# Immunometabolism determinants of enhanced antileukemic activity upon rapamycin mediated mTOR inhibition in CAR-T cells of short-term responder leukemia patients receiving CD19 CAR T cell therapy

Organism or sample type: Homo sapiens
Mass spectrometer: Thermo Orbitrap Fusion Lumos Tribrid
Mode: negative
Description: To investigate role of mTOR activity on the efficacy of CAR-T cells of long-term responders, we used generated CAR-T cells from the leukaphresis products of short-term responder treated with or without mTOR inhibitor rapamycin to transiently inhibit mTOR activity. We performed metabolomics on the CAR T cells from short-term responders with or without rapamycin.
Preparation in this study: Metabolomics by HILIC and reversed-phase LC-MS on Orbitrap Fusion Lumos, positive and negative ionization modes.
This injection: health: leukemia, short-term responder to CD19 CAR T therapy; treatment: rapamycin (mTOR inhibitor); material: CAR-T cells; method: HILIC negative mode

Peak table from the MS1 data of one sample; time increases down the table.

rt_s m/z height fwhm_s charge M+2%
639 355.9957 5.3e4 4 - -
639 141.0064 5.2e4 4 - -
639 254.0631 4.8e4 5 - -
640 154.9474 1.9e5 7 - -
640 156.9975 1.5e5 7 - -
640 358.9463 1.2e5 4 - -
640 314.9280 1.0e5 5 1 15
640 174.9543 9.6e4 6 - -
640 198.0384 8.8e4 3 - -
640 197.9632 7.6e4 5 - -
640 292.8915 7.5e4 5 - -
640 236.0540 7.0e4 5 - -
640 233.9243 7.0e4 5 - -
640 310.9021 6.9e4 5 - -
640 276.9429 6.0e4 4 - -
640 252.0102 5.9e4 5 - -
640 234.9215 5.3e4 6 - -
640 336.9642 5.2e4 5 - -
640 345.0158 5.1e4 5 - -
640 334.9385 4.7e4 5 - -
640 232.9247 4.3e5 6 - -
640 96.9763 2.7e5 7 - -
640 87.0088 2.7e5 6 - -
640 85.0044 2.5e5 9 - -
640 116.0353 2.4e5 2 - -
640 98.9720 2.3e5 5 - -
640 98.0248 1.0e5 7 - -
640 292.9459 6.5e4 6 - -
640 236.9528 6.5e4 5 - -
641 213.0129 4.1e5 2 - -
641 389.0357 3.3e5 2 - -
641 141.0229 2.0e5 11 - -
641 471.0388 1.6e5 2 - -
641 292.0416 1.1e5 2 - -
641 374.0446 8.8e4 2 - -
641 553.0417 7.6e4 2 - -
641 208.9346 5.4e4 4 - -
641 456.0479 5.0e4 2 - -
641 391.0452 3.3e5 2 - -
641 473.0480 1.7e5 2 - -
641 279.0599 1.3e5 2 - -
641 376.0541 1.1e5 2 - -
641 159.0662 1.1e5 5 - -
641 302.0006 9.2e4 3 - -
641 254.0196 5.0e4 2 - -
642 121.0378 3.2e5 4 - -
642 294.0510 2.7e5 3 1 -
642 118.0251 6.5e4 2 - -
642 445.0763 4.3e4 2 - -
643 416.1029 1.9e5 4 1 -
643 460.0671 1.8e5 4 - -
643 438.0849 6.4e4 4 - -
643 268.0412 5.1e4 6 - -
643 76.0483 2.7e5 3 1 -
643 96.9763 9.3e4 4 - -
643 604.1017 8.7e4 4 - -
643 261.0529 8.7e4 5 - -
643 626.0834 5.6e4 4 - -
643 122.0519 5.6e4 4 - -
644 264.0718 2.8e5 5 - -
644 118.0260 1.8e5 4 - -
644 220.9697 1.5e5 5 - -
644 641.0747 8.0e4 5 1 -
644 101.0213 7.7e4 4 - -
644 119.6261 7.1e4 4 - -
644 122.4876 6.6e4 4 - -
644 303.0250 6.3e4 4 - -
644 207.0254 5.3e4 6 - -
644 408.1058 5.1e4 4 - -
644 305.0404 5.1e4 4 - -
644 303.0342 4.1e4 5 - -
644 597.1106 3.0e5 4 1 -
644 290.0037 3.0e5 5 - -
644 431.0938 2.6e5 4 1 -
644 308.0359 1.4e5 7 - -
644 575.1282 1.4e5 4 - -
644 325.0161 1.3e5 6 - -
644 286.0538 8.7e4 5 - -
644 372.0378 8.0e4 5 - -
644 648.0657 7.5e4 5 - -
644 350.0557 6.9e4 4 - -
644 281.0520 6.5e4 5 - -
644 263.0655 6.4e4 5 - -
644 75.0420 6.0e4 4 - -
644 452.0697 5.9e4 4 - -
645 475.0579 3.7e5 5 1 -
645 619.0922 2.0e5 5 1 -
645 394.0197 1.1e5 5 1 -
645 218.9428 4.3e4 5 - -
645 538.0538 4.2e4 5 - -
646 241.0033 5.4e4 11 - -
646 228.0040 4.5e4 8 - -
646 219.0124 4.2e4 6 - -
646 143.0263 2.1e5 8 - -
646 295.0096 9.4e4 4 - -
646 557.0611 7.1e4 2 - -
647 391.0452 4.2e5 3 1 -
647 473.0483 1.8e5 3 1 -
647 555.0515 6.9e4 3 - -
647 239.0707 4.6e5 3 1 4
